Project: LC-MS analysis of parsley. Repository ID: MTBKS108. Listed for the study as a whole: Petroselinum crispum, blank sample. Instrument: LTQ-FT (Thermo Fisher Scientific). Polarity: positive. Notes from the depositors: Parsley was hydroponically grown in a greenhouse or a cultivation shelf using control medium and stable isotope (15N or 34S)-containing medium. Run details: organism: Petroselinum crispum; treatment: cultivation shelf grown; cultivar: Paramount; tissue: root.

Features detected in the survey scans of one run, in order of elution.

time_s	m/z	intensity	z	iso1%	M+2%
5767	668.6030	1.9e4	-	-	-
5771	535.1720	5.3e4	-	-	-
5771	497.2140	3.4e4	-	-	-
5774	519.2042	8.0e4	-	-	-
5774	652.1669	1.2e4	-	-	-
5778	528.2603	2.2e4	-	-	-
5782	967.4142	2.7e4	-	-	-
5782	518.0919	1.5e4	-	-	-
5785	527.3498	3.7e4	-	-	-
5785	653.5284	3.2e4	-	-	-
5785	413.1951	3.0e4	-	-	-
5785	555.4580	2.6e4	-	-	-
5785	665.4207	2.4e4	-	-	-
5785	518.8401	2.2e4	-	-	-
5789	326.2113	1.4e5	1	18	-
5789	485.3403	6.8e4	1	40	-
5789	586.3913	4.0e4	-	-	-
5789	467.3309	3.9e4	-	-	-
5789	284.2004	3.8e4	-	-	-
5789	747.0878	2.7e4	-	-	-
5789	470.2883	2.3e4	-	-	-
5789	1105.7673	2.2e4	-	-	-
5789	343.2676	2.1e4	-	-	-
5793	407.2585	2.3e4	-	-	-
5793	571.3098	2.2e4	-	-	-
5797	453.2636	4.6e4	-	-	-
5797	641.5674	2.4e4	-	-	-
5802	259.1690	4.0e4	-	-	-
5802	292.2270	3.8e4	-	-	-
5812	378.2425	1.2e5	1	38	-
5812	562.0724	3.3e4	-	-	-
5817	328.2740	4.6e4	-	-	-
5817	677.0232	2.7e4	-	-	-
5817	595.1518	2.0e4	-	-	-
5817	732.4298	1.6e4	-	-	-
5822	409.2748	3.4e4	-	-	-
5822	612.6457	2.7e4	-	-	-
5822	652.1536	2.3e4	-	-	-
5827	778.4094	9.9e4	-	-	-
5827	684.2032	6.1e4	1	63	45
5827	331.2263	5.5e4	-	-	-
5827	951.8472	5.4e4	1	96	78
5827	668.6054	3.7e4	-	-	-
5827	610.5675	2.9e4	-	-	-
5827	577.1281	2.3e4	-	-	-
5827	614.1798	2.2e4	-	-	-
5827	734.4556	2.2e4	-	-	-
5827	391.2684	2.0e4	-	-	-
5827	371.1004	1.7e4	-	-	-
5832	601.4004	1.3e5	1	43	-
5832	962.2439	3.8e4	-	-	-
5832	665.4272	2.6e4	-	-	-
5832	359.2617	1.4e4	-	-	-
5836	908.5594	2.9e4	-	-	-
5842	964.8274	4.9e4	-	-	-
5842	951.8347	4.5e4	-	-	-
5842	967.4155	3.5e4	-	-	-
5842	1120.6064	3.3e4	-	-	-
5842	673.2180	2.4e4	-	-	-
5846	471.3618	1.2e5	-	-	-
5846	632.4305	1.2e5	1	64	-
5846	389.2475	9.9e4	1	29	-
5846	944.7162	9.6e4	1	73	-
5846	572.4103	8.1e4	-	-	-
5846	489.3713	6.9e4	-	-	-
5846	286.2160	6.3e4	-	-	-
5846	429.2383	4.7e4	-	-	-
5846	346.2367	3.4e4	-	-	-
5846	591.4008	3.3e4	-	-	-
5846	245.1894	3.1e4	-	-	-
5850	278.2112	5.1e4	-	-	-
5850	619.4518	3.8e4	-	-	-
5850	614.7419	3.6e4	-	-	-
5850	409.2477	2.6e4	-	-	-
5854	563.8342	2.2e4	-	-	-
5854	518.8381	2.0e4	-	-	-
5859	679.4331	6.9e4	1	39	-
5863	621.3976	4.5e4	-	-	-
5863	403.2325	4.0e4	-	-	-
5863	562.0718	3.1e4	-	-	-
5863	482.3232	3.1e4	-	-	-
5863	441.2641	2.6e4	-	-	-
5863	425.2151	2.5e4	-	-	-
5863	483.7239	1.6e4	-	-	-
5867	205.1949	5.9e4	-	-	-
5867	453.2635	3.9e4	-	-	-
5867	653.5326	3.5e4	-	-	-
5872	445.2475	4.5e4	-	-	-
5872	324.2071	1.6e4	-	-	-
5877	275.1641	9.2e4	1	21	-
5877	803.3872	5.6e4	-	-	-
5877	577.1277	3.0e4	1	41	-
5877	481.1325	2.1e4	-	-	-
5881	561.3983	3.0e4	-	-	-
5881	371.1014	1.8e4	-	-	-
5881	732.5472	1.8e4	-	-	-
5881	732.4248	1.6e4	-	-	-
5886	577.3727	4.8e4	-	-	-
5886	797.4097	1.7e4	-	-	-
5886	570.4585	1.6e4	-	-	-
